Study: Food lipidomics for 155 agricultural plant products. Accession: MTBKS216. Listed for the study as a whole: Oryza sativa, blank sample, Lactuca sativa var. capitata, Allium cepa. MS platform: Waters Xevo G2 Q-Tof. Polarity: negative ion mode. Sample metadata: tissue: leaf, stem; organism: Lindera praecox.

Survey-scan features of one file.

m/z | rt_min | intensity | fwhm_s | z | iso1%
167.878 | 1.42 | 1.5e2 | 2 | - | -
302.189 | 1.42 | 1.5e2 | 2 | - | -
873.491 | 1.43 | 5.8e2 | 2 | - | -
563.316 | 1.43 | 5.1e2 | 3 | - | -
447.095 | 1.44 | 5.8e2 | 12 | - | -
261.891 | 1.44 | 2.7e2 | 3 | - | -
259.820 | 1.44 | 1.4e2 | 2 | - | -
158.976 | 1.44 | 5.6e2 | 2 | - | -
221.841 | 1.45 | 5.6e2 | 11 | - | -
872.480 | 1.45 | 4.1e2 | 4 | - | -
889.496 | 1.45 | 3.2e2 | 1 | - | -
219.843 | 1.45 | 8.2e2 | 4 | - | -
195.808 | 1.45 | 3.1e2 | 4 | - | -
706.236 | 1.45 | 1.4e2 | 2 | - | -
322.713 | 1.46 | 4.0e2 | 2 | - | -
148.050 | 1.46 | 2.2e2 | 3 | - | -
107.023 | 1.46 | 1.4e2 | 6 | - | -
448.095 | 1.47 | 4.6e2 | 2 | - | -
621.308 | 1.47 | 3.7e2 | 2 | - | -
295.229 | 1.47 | 4.7e2 | 3 | - | -
293.174 | 1.47 | 2.6e2 | 3 | - | -
934.473 | 1.47 | 2.3e2 | 2 | - | -
101.931 | 1.47 | 2.2e2 | 2 | - | -
629.212 | 1.48 | 4.6e2 | 1 | - | -
199.806 | 1.48 | 2.2e2 | 2 | - | -
874.491 | 1.48 | 1.6e2 | 1 | - | -
277.215 | 1.48 | 3.4e2 | 1 | - | -
481.255 | 1.48 | 3.4e2 | 4 | - | -
641.174 | 1.48 | 2.4e2 | 1 | - | -
210.945 | 1.48 | 2.4e2 | 10 | - | -
502.289 | 1.48 | 1.8e2 | 2 | - | -
329.161 | 1.48 | 1.6e2 | 2 | - | -
195.804 | 1.48 | 5.2e2 | 1 | - | -
627.284 | 1.48 | 3.2e2 | 2 | - | -
889.485 | 1.48 | 3.2e2 | 3 | - | -
320.720 | 1.49 | 4.4e2 | 6 | - | -
552.284 | 1.49 | 3.9e2 | 1 | - | -
626.264 | 1.49 | 3.3e2 | 3 | - | -
109.040 | 1.50 | 6.8e2 | 6 | - | -
871.492 | 1.50 | 3.7e2 | 3 | - | -
673.207 | 1.50 | 2.9e2 | 5 | - | -
142.881 | 1.50 | 2.7e2 | 2 | - | -
577.306 | 1.50 | 6.9e2 | 3 | - | -
638.171 | 1.50 | 4.6e2 | 5 | 1 | 63
605.304 | 1.50 | 2.0e2 | 6 | - | -
178.980 | 1.50 | 1.6e2 | 3 | - | -
630.205 | 1.50 | 1.4e2 | 4 | - | -
299.198 | 1.51 | 2.1e2 | 5 | - | -
134.865 | 1.51 | 1.5e2 | 5 | - | -
158.972 | 1.52 | 5.2e2 | 5 | - | -
144.882 | 1.52 | 2.3e2 | 6 | - | -
107.025 | 1.52 | 2.1e2 | 3 | - | -
787.196 | 1.52 | 1.5e2 | 5 | - | -
160.841 | 1.52 | 1.4e2 | 4 | - | -
402.171 | 1.54 | 4.1e2 | 5 | - | -
552.295 | 1.54 | 1.4e2 | 6 | - | -
325.184 | 1.55 | 4.6e2 | 3 | - | -
195.811 | 1.56 | 2.9e2 | 6 | - | -
257.818 | 1.56 | 2.3e2 | 3 | - | -
638.157 | 1.57 | 3.7e2 | 5 | - | -
607.235 | 1.57 | 2.9e2 | 4 | - | -
673.224 | 1.57 | 2.4e2 | 4 | - | -
245.155 | 1.58 | 1.6e2 | 4 | - | -
597.305 | 1.59 | 4.8e2 | 5 | - | -
439.647 | 1.59 | 2.2e2 | 5 | - | -
299.204 | 1.59 | 1.8e2 | 5 | - | -
277.216 | 1.60 | 5.9e2 | 8 | - | -
676.148 | 1.60 | 3.5e2 | 4 | - | -
514.309 | 1.61 | 8.2e2 | 3 | - | -
550.290 | 1.61 | 5.2e2 | 4 | - | -
136.052 | 1.61 | 2.2e2 | 8 | - | -
564.323 | 1.62 | 7.0e2 | 3 | - | -
467.656 | 1.62 | 2.9e2 | 6 | - | -
471.647 | 1.62 | 1.8e2 | 5 | - | -
611.241 | 1.63 | 5.2e2 | 5 | - | -
197.804 | 1.63 | 3.7e2 | 5 | - | -
499.641 | 1.64 | 6.4e2 | 4 | - | -
566.253 | 1.64 | 1.7e2 | 7 | - | -
597.313 | 1.65 | 7.8e2 | 3 | 1 | 61
541.351 | 1.65 | 3.1e2 | 3 | - | -
255.817 | 1.65 | 1.7e2 | 6 | - | -
918.478 | 1.66 | 2.1e2 | 4 | - | -
485.277 | 1.66 | 1.7e2 | 10 | - | -
645.231 | 1.66 | 1.7e2 | 5 | - | -
871.477 | 1.70 | 6.7e2 | 7 | 1 | 61
623.322 | 1.70 | 3.1e2 | 3 | - | -
483.279 | 1.70 | 2.5e2 | 4 | - | -
199.804 | 1.70 | 1.5e2 | 13 | - | -
627.216 | 1.70 | 1.8e2 | 2 | - | -
605.237 | 1.72 | 5.8e2 | 4 | - | -
855.483 | 1.73 | 2.4e2 | 2 | - | -
477.283 | 1.73 | 3.2e2 | 4 | - | -
692.216 | 1.73 | 2.0e2 | 3 | - | -
629.234 | 1.74 | 4.4e2 | 3 | - | -
195.815 | 1.74 | 3.5e2 | 1 | - | -
687.226 | 1.74 | 3.4e2 | 2 | 1 | 55
322.717 | 1.74 | 3.4e2 | 3 | - | -
504.312 | 1.75 | 4.2e2 | 5 | - | -
624.320 | 1.75 | 2.5e2 | 4 | - | -
675.234 | 1.75 | 2.4e2 | 4 | - | -
